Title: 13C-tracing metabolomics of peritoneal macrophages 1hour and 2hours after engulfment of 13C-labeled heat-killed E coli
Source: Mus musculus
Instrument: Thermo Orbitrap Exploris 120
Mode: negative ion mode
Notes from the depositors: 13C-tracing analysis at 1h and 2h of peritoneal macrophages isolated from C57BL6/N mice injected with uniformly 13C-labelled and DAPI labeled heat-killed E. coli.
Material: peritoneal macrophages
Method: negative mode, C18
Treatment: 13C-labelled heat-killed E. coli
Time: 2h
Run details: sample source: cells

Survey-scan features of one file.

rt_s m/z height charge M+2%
221 794.571 3.8e5 - -
221 724.486 3.4e5 - -
221 850.491 1.8e5 - -
221 736.486 1.4e5 - -
221 330.292 1.2e5 - -
221 467.232 1.0e5 - -
221 277.058 8.1e4 - -
222 99.926 3.0e5 - -
222 737.494 1.8e5 - -
222 132.954 1.8e5 - -
222 161.100 1.6e5 - -
222 846.560 1.4e5 - -
222 453.271 1.4e5 - -
222 842.590 1.4e5 - -
222 803.556 1.3e5 - -
222 114.020 9.3e4 - -
222 886.554 8.5e4 - -
222 702.508 6.2e5 1 -
222 816.532 4.0e5 - -
222 128.010 3.9e5 - -
222 738.539 3.6e5 - -
222 101.024 3.6e5 - -
222 128.035 3.6e5 - -
222 241.073 3.4e5 - -
222 771.532 3.2e5 - -
222 389.325 2.7e5 - -
222 685.965 2.6e5 - -
222 534.354 2.2e5 - -
222 876.507 2.0e5 1 -
222 902.522 1.3e5 - -
222 112.999 1.2e5 - -
222 846.616 1.2e5 - -
222 516.391 9.4e4 - -
222 227.041 7.4e4 - -
222 778.576 6.5e5 1 -
222 329.288 6.1e5 - -
222 742.539 5.6e5 1 -
222 847.647 5.5e5 1 -
222 425.185 5.2e5 1 -
222 365.164 3.7e5 - -
222 535.413 3.2e5 - -
222 723.480 2.5e5 2 -
222 726.544 2.2e5 - -
222 200.986 2.0e5 - -
222 778.556 2.0e5 - -
222 845.632 1.9e5 - -
222 781.572 1.8e5 - -
222 692.472 1.7e5 - -
222 826.491 1.5e5 - -
222 699.517 1.4e5 - -
222 313.114 1.2e5 - -
222 728.560 1.1e5 - -
222 677.449 1.1e5 - -
222 539.326 1.1e5 - -
222 612.386 1.0e5 - -
222 393.311 9.2e4 - -
222 686.469 7.8e4 - -
222 130.957 5.3e5 - -
222 772.529 4.0e5 1 -
222 711.479 3.9e5 2 -
222 687.479 3.8e5 2 -
222 700.529 3.6e5 - -
222 375.070 3.4e5 - -
222 232.925 3.2e5 - -
222 724.989 3.1e5 2 -
222 698.471 2.9e5 2 -
222 172.958 2.6e5 - -
222 777.564 2.6e5 - -
222 87.009 2.5e5 - -
222 724.529 2.5e5 - -
222 94.981 2.4e5 - -
222 758.498 2.4e5 - -
222 826.597 2.2e5 1 -
222 407.266 2.1e5 - -
222 256.236 2.1e5 - -
222 866.591 2.0e5 1 -
222 618.485 1.9e5 - -
222 795.574 1.9e5 - -
222 885.550 1.7e5 - -
222 673.481 1.6e5 - -
222 299.044 1.6e5 - -
222 641.572 1.5e5 - -
222 389.331 1.5e5 - -
222 705.479 1.5e5 2 -
222 464.315 1.4e5 - -
222 819.496 1.4e5 - -
222 173.046 1.4e5 - -
222 736.989 1.4e5 - -
222 418.344 1.3e5 - -
222 450.297 1.1e5 - -
222 389.282 1.1e5 - -
222 740.538 1.0e5 - -
222 857.674 1.0e5 - -
222 215.092 9.2e4 - -
222 171.066 7.6e4 - -
223 834.529 6.9e5 1 -
223 716.524 4.6e5 1 -
223 868.608 3.9e5 1 27
223 75.009 3.8e5 - -
223 871.691 3.7e5 1 -
223 816.576 3.5e5 1 -
223 762.530 3.5e5 1 -
223 782.498 3.4e5 1 -
223 734.498 3.3e5 1 -
223 804.575 3.0e5 1 -
223 817.535 2.6e5 - -
223 773.634 2.3e5 - -
223 173.082 2.3e5 - -
223 401.130 2.2e5 - -
223 808.512 2.1e5 - -
223 341.109 2.0e5 - -
223 784.513 1.8e5 - -
223 353.032 1.7e5 - -
223 118.970 1.7e5 - -
223 161.046 1.6e5 - -
223 72.993 1.6e5 - -
223 838.956 1.6e5 - -
223 869.675 1.6e5 - -
223 87.393 1.4e5 - -
223 842.547 1.3e5 - -
223 93.174 1.3e5 - -
223 465.308 1.2e5 - -
223 699.497 1.2e5 - -
223 203.093 1.1e5 - -
223 845.675 1.1e5 - -
223 826.560 1.1e5 - -
223 201.077 9.7e4 - -
223 335.296 9.3e4 - -
223 300.102 8.9e4 - -
223 275.049 7.7e4 - -
223 127.001 5.8e5 - -
223 389.292 3.8e5 - -
223 389.296 3.2e5 - -
223 547.422 3.2e5 1 -
223 331.284 2.5e5 - -
223 361.278 2.4e5 - -
223 804.612 2.2e5 1 -
223 852.613 2.0e5 1 -
223 121.030 2.0e5 - -
223 747.565 1.8e5 - -
223 97.328 1.6e5 - -
223 766.415 1.5e5 2 -
223 802.597 1.5e5 - -
223 830.589 1.3e5 1 -
223 403.325 1.2e5 - -
223 778.597 1.2e5 - -
223 461.349 1.1e5 - -
223 301.095 1.1e5 - -
223 775.903 1.0e5 - -
223 785.670 9.4e4 - -
223 761.581 6.2e5 1 -
223 617.482 4.6e5 - -
223 449.294 4.0e5 - -
223 687.579 3.6e5 1 -
223 160.936 2.6e5 - -
223 579.358 2.6e5 - -
223 820.968 2.0e5 2 -
223 306.197 1.9e5 - -
223 783.901 1.8e5 - -
223 145.051 1.5e5 - -
223 96.922 1.5e5 - -
223 263.950 1.3e5 - -
223 241.217 1.2e5 - -
223 237.098 1.2e5 - -
223 211.127 1.2e5 - -
223 205.109 9.2e4 - -
224 444.406 2.5e5 - -
224 285.083 2.2e5 - -
224 411.170 1.8e5 - -
224 207.106 1.3e5 - -
224 134.891 1.3e5 - -
224 540.367 1.2e5 - -
224 812.970 8.6e4 - -
224 152.884 8.5e4 - -
224 71.014 8.0e4 - -
224 239.094 1.8e5 - -
224 765.913 1.4e5 1 -
224 281.129 1.1e5 - -
224 430.390 9.8e4 - -
224 757.916 9.0e4 2 -
224 201.113 6.8e4 - -
224 187.098 3.6e5 - -
224 100.934 1.3e5 - -
224 326.760 8.4e4 - -
224 164.083 6.9e4 - -
224 122.072 4.8e5 - -
224 268.801 2.2e5 - -
224 429.214 2.2e5 1 -
224 197.808 1.8e5 - -
224 266.804 1.7e5 - -
224 208.935 1.6e5 - -
224 119.947 1.0e5 - -
224 102.957 9.1e4 - -
224 255.822 8.0e4 - -
224 343.995 7.9e4 - -
224 199.805 7.3e4 - -
224 138.971 6.8e4 - -
224 160.938 6.3e4 - -
225 196.901 6.7e5 - -
225 156.991 3.1e5 - -
225 223.020 2.7e5 - -
225 270.798 1.8e5 - -
225 228.125 1.5e5 - -
225 162.842 1.1e5 - -
225 161.914 1.1e5 - -
225 234.976 9.9e4 - -
225 165.837 9.6e4 - -
225 115.921 9.6e4 - -
225 566.383 9.3e4 - -
225 197.902 9.2e4 - -
225 162.931 9.0e4 - -
225 257.819 8.2e4 - -
225 215.129 8.0e4 - -
225 210.842 7.1e4 - -
225 315.181 6.3e4 - -
225 292.900 3.1e5 - -
225 163.840 8.2e4 - -
225 481.247 7.2e4 - -
225 328.757 6.8e4 - -
225 201.893 5.6e5 - -
225 516.956 5.6e5 1 70
225 214.922 2.5e5 - -
225 132.953 2.4e5 - -
225 117.019 1.8e5 - -
225 216.919 1.2e5 - -
225 185.118 9.6e4 - -
225 520.950 8.0e4 - -
225 119.924 3.0e5 - -
225 404.208 2.2e5 - -
225 171.103 1.7e5 - -
225 242.176 1.4e5 - -
225 260.874 1.1e5 - -
225 243.069 1.0e5 - -
225 428.253 1.0e5 - -
225 202.890 9.0e4 - -
225 245.152 7.3e4 - -
225 292.818 6.4e4 - -
226 238.892 5.6e5 - -
226 382.843 3.9e5 1 43
226 100.968 3.8e5 - -
226 123.902 2.7e5 - -
226 538.751 2.4e5 - -
226 234.820 2.1e5 - -
226 522.783 1.9e5 1 74
226 103.004 1.9e5 - -
226 478.786 1.3e5 - -
226 234.859 1.3e5 - -
226 123.969 1.2e5 - -
226 174.954 1.2e5 - -
226 154.919 1.1e5 - -
226 262.909 1.0e5 - -
226 470.254 9.2e4 2 -
226 115.076 9.0e4 - -
226 124.966 7.2e4 - -
226 125.899 7.1e4 - -
226 299.099 6.6e5 - -
226 474.793 5.9e5 1 81
226 482.255 5.3e5 2 -
226 454.787 2.8e5 1 71
226 280.866 2.7e5 1 -
226 240.077 2.5e5 - -
226 500.779 2.4e5 1 59
226 322.876 1.8e5 1 -
226 420.806 1.5e5 - -
226 420.972 1.4e5 1 -
226 596.723 9.7e4 - -
226 158.925 9.3e4 - -
226 616.729 8.5e4 - -
226 182.937 7.9e4 - -
226 213.150 7.7e4 - -
226 125.900 7.6e4 - -
226 100.969 7.5e4 - -
226 462.816 7.4e4 - -
226 216.909 6.8e4 - -
226 582.749 6.7e4 - -
226 582.378 4.4e5 1 -
226 440.814 1.3e5 1 103
226 300.874 1.2e5 - -
226 228.991 1.1e5 - -
226 196.885 7.7e4 - -
226 181.940 7.7e4 - -
226 614.733 7.7e4 - -
226 144.977 6.6e4 - -
226 580.753 6.5e4 - -
226 573.103 6.4e4 - -
226 318.885 6.5e5 1 88
226 416.814 4.4e5 1 74
226 96.976 3.6e5 - -
226 436.821 3.1e5 1 59
226 156.997 1.8e5 - -
226 158.993 1.8e5 - -
226 516.795 1.3e5 - -
226 460.821 1.1e5 - -
226 532.764 1.0e5 - -
226 374.860 1.0e5 - -
226 552.771 1.0e5 1 60
226 568.362 9.2e4 - -
226 534.761 9.0e4 - -
226 458.825 8.0e4 - -
226 575.104 7.6e4 - -
226 472.798 6.9e4 - -
226 143.108 6.8e4 - -
226 558.333 6.5e4 - -
227 277.874 6.5e5 1 33
227 157.123 4.4e5 1 -
227 378.852 4.0e5 1 58
227 356.848 3.4e5 1 53
227 376.856 3.2e5 1 -
227 392.824 3.0e5 1 53
227 354.862 2.0e5 - -
227 138.890 1.9e5 - -
227 298.879 1.7e5 - -
227 390.829 1.7e5 - -
227 239.911 1.7e5 - -
227 352.866 1.6e5 - -
227 294.896 1.5e5 - -
227 199.897 1.5e5 - -
227 274.888 1.0e5 - -
227 518.791 9.1e4 1 73
227 496.787 8.1e4 - -
227 550.775 7.6e4 - -
227 177.860 7.5e4 - -
227 272.893 6.5e4 - -
227 176.949 4.8e5 - -
227 258.918 4.5e5 - -
227 292.900 4.4e5 - -
227 315.254 3.7e5 - -
227 240.908 3.2e5 - -
227 256.922 3.1e5 - -
227 316.890 2.4e5 1 -
227 274.879 1.9e5 - -
227 179.944 1.6e5 - -
227 293.899 9.4e4 - -
227 174.861 6.7e4 - -
227 290.903 6.6e5 - -
227 197.808 3.7e5 - -
227 171.139 2.8e5 - -
227 254.927 1.7e5 - -
227 260.914 1.2e5 - -
227 291.903 1.1e5 - -
227 99.971 9.4e4 - -
227 164.889 6.9e4 - -
227 257.176 6.3e4 - -
228 88.988 3.1e5 - -
228 195.811 2.6e5 - -
228 158.893 1.0e5 - -
228 572.104 6.3e4 - -
228 334.798 2.9e5 - -
228 354.852 2.8e5 - -
228 312.856 1.2e5 - -
228 143.916 1.2e5 - -
228 212.926 1.0e5 - -
228 306.857 7.8e4 - -
228 213.880 6.7e4 - -
228 154.947 6.3e4 - -
228 342.798 1.9e5 - -
228 199.805 1.8e5 - -
228 237.916 1.6e5 - -
228 309.856 1.0e5 - -
228 269.212 9.7e4 - -
228 217.003 9.4e4 - -
228 341.796 8.6e4 - -
228 372.862 8.5e4 1 -
228 234.920 7.1e4 - -
228 257.819 6.8e4 - -
228 255.822 6.4e4 - -
228 185.155 9.3e4 - -
229 310.855 9.0e4 - -
229 184.986 8.6e4 - -
229 355.852 8.5e4 - -
229 177.903 6.7e4 - -
229 150.890 1.8e5 - -
229 258.882 6.6e4 - -
229 94.981 4.5e5 - -
229 632.173 2.0e5 1 -
229 191.020 1.5e5 - -
229 199.170 1.4e5 - -
229 132.923 9.3e4 - -
230 352.856 2.4e5 1 -
230 196.895 2.0e5 - -
230 78.959 1.8e5 - -
230 214.859 9.7e4 - -
230 176.884 6.7e4 - -
230 65.015 2.7e5 - -
230 176.895 8.9e4 - -
230 338.989 7.9e4 - -
231 294.831 4.1e5 1 -
231 227.202 1.2e5 1 -
231 154.928 8.2e4 - -
231 78.919 4.4e5 - -
231 256.902 1.4e5 - -
231 208.935 1.4e5 - -
232 213.186 7.4e4 - -
232 176.936 1.6e5 - -
232 94.925 2.6e5 - -
232 158.893 1.0e5 - -
232 92.928 3.6e5 - -
232 161.100 2.6e5 - -
232 217.854 2.0e5 - -
233 118.927 2.1e5 - -
